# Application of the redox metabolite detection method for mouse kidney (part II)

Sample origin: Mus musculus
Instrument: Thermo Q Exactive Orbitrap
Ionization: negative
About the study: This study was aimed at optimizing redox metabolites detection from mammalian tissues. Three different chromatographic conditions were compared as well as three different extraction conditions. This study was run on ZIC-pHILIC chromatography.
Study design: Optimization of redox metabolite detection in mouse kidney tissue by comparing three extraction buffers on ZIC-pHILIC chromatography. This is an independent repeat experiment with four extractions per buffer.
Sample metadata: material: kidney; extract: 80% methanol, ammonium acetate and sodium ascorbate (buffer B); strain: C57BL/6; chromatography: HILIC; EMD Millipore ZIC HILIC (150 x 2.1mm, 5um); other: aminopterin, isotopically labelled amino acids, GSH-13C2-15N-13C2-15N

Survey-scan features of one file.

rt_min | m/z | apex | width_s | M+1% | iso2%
7.19 | 146.025 | 5.8e4 | 39 | - | -
7.19 | 371.066 | 4.8e4 | 3 | - | -
7.22 | 222.915 | 1.2e5 | 6 | - | -
7.22 | 437.087 | 1.1e5 | 17 | 24 | -
7.22 | 240.015 | 7.0e4 | 14 | - | -
7.22 | 125.900 | 6.5e4 | 18 | - | -
7.22 | 302.055 | 6.3e4 | 15 | - | -
7.22 | 169.992 | 5.8e4 | 81 | - | -
7.22 | 234.008 | 5.6e4 | 5 | - | -
7.22 | 356.962 | 5.3e4 | 15 | 39 | -
7.24 | 297.047 | 3.9e5 | 23 | - | -
7.24 | 806.136 | 1.2e5 | 16 | - | -
7.24 | 195.571 | 8.4e4 | 19 | - | -
7.24 | 187.061 | 7.5e4 | 6 | - | -
7.24 | 352.089 | 6.8e4 | 30 | - | -
7.24 | 227.045 | 6.6e4 | 7 | - | -
7.24 | 234.158 | 5.6e4 | 6 | - | -
7.24 | 245.030 | 5.0e4 | 16 | - | -
7.24 | 244.985 | 4.6e4 | 4 | - | -
7.26 | 331.050 | 9.0e4 | 30 | - | -
7.27 | 286.970 | 3.6e5 | 19 | - | -
7.27 | 303.985 | 2.8e5 | 18 | - | -
7.27 | 207.997 | 2.4e5 | 19 | - | -
7.27 | 326.110 | 1.4e5 | 24 | - | -
7.27 | 455.098 | 1.2e5 | 15 | 26 | -
7.27 | 305.980 | 1.1e5 | 18 | - | -
7.27 | 285.974 | 9.7e4 | 13 | - | -
7.27 | 107.934 | 9.1e4 | 19 | - | -
7.27 | 189.997 | 7.6e4 | 21 | - | -
7.27 | 306.978 | 6.8e4 | 15 | - | -
7.27 | 166.994 | 4.8e4 | 18 | - | -
7.27 | 287.970 | 4.7e4 | 15 | 11 | -
7.29 | 278.985 | 3.2e5 | 21 | - | -
7.29 | 277.057 | 1.3e5 | 23 | - | -
7.29 | 179.056 | 1.2e5 | 25 | - | -
7.29 | 184.968 | 8.2e4 | 61 | - | -
7.29 | 346.056 | 5.9e4 | 24 | - | -
7.29 | 209.993 | 5.6e4 | 10 | - | -
7.29 | 382.959 | 5.5e4 | 12 | - | -
7.29 | 194.082 | 4.8e4 | 85 | - | -
7.31 | 392.150 | 3.5e5 | 15 | 21 | 8
7.31 | 253.002 | 1.8e5 | 12 | - | -
7.31 | 330.980 | 7.2e4 | 6 | - | -
7.31 | 131.016 | 5.9e4 | 13 | - | -
7.34 | 107.024 | 1.8e5 | 18 | - | -
7.34 | 105.023 | 1.5e5 | 9 | - | -
7.34 | 302.136 | 1.4e5 | 18 | 17 | -
7.34 | 279.036 | 7.4e4 | 23 | - | -
7.34 | 119.035 | 6.1e4 | 22 | - | -
7.34 | 170.997 | 6.0e4 | 48 | - | -
7.34 | 137.024 | 5.0e4 | 24 | - | -
7.36 | 88.040 | 1.8e5 | 21 | - | -
7.36 | 138.942 | 8.0e4 | 96 | - | -
7.36 | 204.030 | 6.4e4 | 22 | - | -
7.36 | 199.000 | 6.2e4 | 61 | - | -
7.36 | 122.033 | 5.8e4 | 79 | - | -
7.36 | 172.143 | 5.6e4 | 66 | - | -
7.36 | 92.022 | 5.3e4 | 30 | - | -
7.36 | 173.082 | 5.2e4 | 10 | - | -
7.36 | 143.035 | 4.9e4 | 30 | - | -
7.39 | 265.074 | 1.9e5 | 12 | 16 | -
7.39 | 149.046 | 1.2e5 | 18 | - | -
7.39 | 223.072 | 5.6e4 | 3 | - | -
7.39 | 257.925 | 4.8e4 | 9 | - | -
7.41 | 586.097 | 4.9e4 | 15 | - | -
7.41 | 233.030 | 1.7e5 | 21 | 13 | -
7.41 | 202.049 | 1.7e5 | 19 | - | -
7.41 | 131.046 | 1.2e5 | 16 | - | -
7.41 | 169.087 | 6.7e4 | 6 | - | -
7.41 | 94.977 | 5.9e4 | 6 | - | -
7.41 | 127.004 | 4.8e4 | 25 | - | -
7.44 | 120.070 | 1.9e5 | 16 | - | -
7.44 | 245.078 | 1.3e5 | 15 | - | -
7.44 | 142.015 | 9.7e4 | 24 | - | -
7.44 | 74.993 | 7.5e4 | 15 | - | -
7.44 | 292.544 | 7.0e4 | 4 | - | -
7.44 | 162.960 | 6.7e4 | 75 | - | -
7.44 | 140.966 | 5.8e4 | 52 | - | -
7.44 | 220.936 | 5.3e4 | 21 | - | -
7.44 | 220.147 | 4.9e4 | 22 | - | -
7.44 | 262.907 | 4.8e4 | 19 | - | -
7.44 | 134.047 | 4.7e4 | 15 | - | -
7.46 | 283.068 | 3.3e5 | 18 | 11 | -
7.46 | 168.078 | 2.1e5 | 18 | - | -
7.46 | 127.040 | 6.6e4 | 37 | - | -
7.46 | 308.013 | 6.5e4 | 15 | - | -
7.46 | 72.970 | 5.1e4 | 24 | - | -
7.49 | 206.031 | 4.7e4 | 24 | - | -
7.49 | 132.030 | 4.7e4 | 16 | - | -
7.51 | 130.015 | 2.8e5 | 15 | - | -
7.51 | 167.852 | 8.3e4 | 12 | - | -
7.51 | 261.025 | 7.6e4 | 27 | - | -
7.51 | 224.763 | 6.6e4 | 10 | - | -
7.54 | 190.036 | 3.9e5 | 28 | - | -
7.54 | 187.109 | 2.1e5 | 16 | - | -
7.54 | 173.958 | 1.5e5 | 51 | - | -
7.54 | 169.850 | 1.1e5 | 12 | - | -
7.54 | 242.041 | 9.2e4 | 16 | - | -
7.54 | 222.765 | 7.2e4 | 10 | - | -
7.54 | 212.076 | 7.0e4 | 21 | - | -
7.54 | 151.997 | 6.4e4 | 18 | - | -
7.54 | 116.929 | 5.3e4 | 9 | - | -
7.54 | 294.135 | 4.6e4 | 7 | - | -
7.56 | 270.946 | 1.6e5 | 17 | - | -
7.56 | 185.082 | 7.8e4 | 34 | - | -
7.56 | 116.080 | 5.9e4 | 31 | - | -
7.56 | 94.984 | 5.4e4 | 10 | - | -
7.56 | 332.859 | 4.8e4 | 13 | - | -
7.56 | 134.973 | 4.7e4 | 24 | - | -
7.56 | 289.104 | 4.7e4 | 16 | - | -
7.59 | 142.917 | 1.2e5 | 21 | - | -
7.59 | 178.815 | 8.3e4 | 24 | - | -
7.59 | 141.092 | 8.2e4 | 58 | - | -
7.59 | 159.066 | 6.3e4 | 30 | - | -
7.61 | 130.015 | 2.8e5 | 13 | - | -
7.61 | 80.917 | 2.7e5 | 22 | - | -
7.61 | 272.944 | 1.8e5 | 19 | - | -
7.61 | 156.943 | 1.8e5 | 34 | - | -
7.61 | 140.919 | 1.0e5 | 19 | - | -
7.61 | 198.041 | 7.6e4 | 24 | - | -
7.61 | 175.072 | 5.0e4 | 13 | - | -
7.61 | 176.817 | 4.7e4 | 15 | - | -
7.64 | 164.981 | 5.1e4 | 13 | - | -
7.66 | 300.009 | 1.6e5 | 18 | 11 | -
7.66 | 125.900 | 1.1e5 | 9 | - | -
7.66 | 217.119 | 7.9e4 | 18 | - | -
7.69 | 174.013 | 2.0e5 | 24 | - | -
7.69 | 254.882 | 2.0e5 | 15 | - | -
7.69 | 252.884 | 1.7e5 | 18 | - | -
7.69 | 277.086 | 1.1e5 | 13 | - | -
7.69 | 180.926 | 8.1e4 | 10 | - | -
7.71 | 123.902 | 3.5e5 | 73 | - | -
7.71 | 202.036 | 3.1e5 | 30 | - | -
7.71 | 286.912 | 1.7e5 | 8 | - | -
7.71 | 287.052 | 1.5e5 | 13 | - | -
7.71 | 316.004 | 7.9e4 | 12 | - | -
7.71 | 318.002 | 7.2e4 | 8 | - | -
7.71 | 127.897 | 5.2e4 | 13 | - | -
7.71 | 211.931 | 4.7e4 | 6 | - | -
7.73 | 302.007 | 1.6e5 | 18 | - | -
7.74 | 78.919 | 2.5e5 | 21 | - | -
7.74 | 92.928 | 1.8e5 | 12 | - | -
7.74 | 209.934 | 1.3e5 | 9 | - | -
7.74 | 141.067 | 1.2e5 | 18 | - | -
7.74 | 168.836 | 1.0e5 | 9 | - | -
7.74 | 175.061 | 1.0e5 | 18 | - | -
7.74 | 224.980 | 1.0e5 | 9 | - | -
7.74 | 74.962 | 9.0e4 | 12 | - | -
7.74 | 288.909 | 7.5e4 | 7 | - | -
7.74 | 155.071 | 6.7e4 | 88 | - | -
7.74 | 189.003 | 6.6e4 | 10 | - | -
7.74 | 248.945 | 6.4e4 | 7 | - | -
7.74 | 226.012 | 6.3e4 | 9 | - | -
7.74 | 246.947 | 6.2e4 | 6 | - | -
7.74 | 86.000 | 6.0e4 | 33 | - | -
7.74 | 230.968 | 5.2e4 | 6 | - | -
7.74 | 111.045 | 5.2e4 | 6 | - | -
7.74 | 138.875 | 4.6e4 | 6 | - | -
7.74 | 175.013 | 4.6e4 | 19 | - | -
7.76 | 272.054 | 3.0e5 | 9 | - | -
7.76 | 330.919 | 1.2e5 | 9 | - | -
7.76 | 274.051 | 1.2e5 | 9 | - | -
7.76 | 335.050 | 3.0e5 | 9 | 12 | -
7.76 | 142.999 | 1.8e5 | 24 | - | -
7.76 | 170.833 | 1.4e5 | 9 | - | -
7.76 | 94.925 | 1.2e5 | 10 | - | -
7.76 | 168.018 | 1.1e5 | 10 | - | -
7.76 | 159.078 | 9.2e4 | 7 | - | -
7.76 | 331.053 | 8.0e4 | 6 | - | -
7.76 | 157.051 | 7.9e4 | 7 | - | -
7.76 | 172.143 | 5.1e4 | 15 | - | -
7.76 | 107.050 | 4.9e4 | 25 | - | -
7.76 | 134.047 | 4.8e4 | 6 | - | -
7.76 | 144.030 | 4.7e4 | 16 | - | -
7.79 | 215.033 | 1.4e5 | 10 | - | -
7.79 | 220.008 | 8.8e4 | 9 | - | -
7.79 | 331.028 | 7.9e4 | 10 | - | -
7.79 | 288.145 | 6.0e4 | 7 | - | -
7.79 | 228.205 | 5.5e4 | 4 | - | -
7.81 | 308.995 | 1.7e5 | 9 | 19 | -
7.81 | 356.120 | 2.8e5 | 9 | 17 | -
7.81 | 334.992 | 2.6e5 | 13 | 13 | -
7.81 | 369.099 | 2.4e5 | 15 | 18 | -
7.81 | 133.014 | 2.1e5 | 33 | - | -
7.81 | 325.040 | 1.2e5 | 10 | - | -
7.81 | 125.900 | 9.8e4 | 7 | - | -
7.81 | 333.995 | 8.8e4 | 7 | - | -
7.81 | 240.051 | 8.4e4 | 12 | - | -
7.81 | 269.248 | 8.4e4 | 7 | - | -
7.81 | 158.983 | 7.6e4 | 6 | - | -
7.81 | 216.954 | 7.5e4 | 7 | - | -
7.81 | 359.049 | 5.4e4 | 7 | - | -
7.81 | 257.819 | 5.3e4 | 6 | - | -
7.81 | 223.134 | 5.3e4 | 9 | - | -
7.81 | 242.115 | 5.0e4 | 4 | - | -
7.81 | 308.906 | 4.7e4 | 3 | - | -
7.83 | 327.057 | 1.6e5 | 9 | - | -
7.84 | 103.004 | 2.2e5 | 27 | - | -
7.84 | 94.993 | 1.1e5 | 19 | - | -
7.84 | 316.981 | 1.0e5 | 9 | - | -
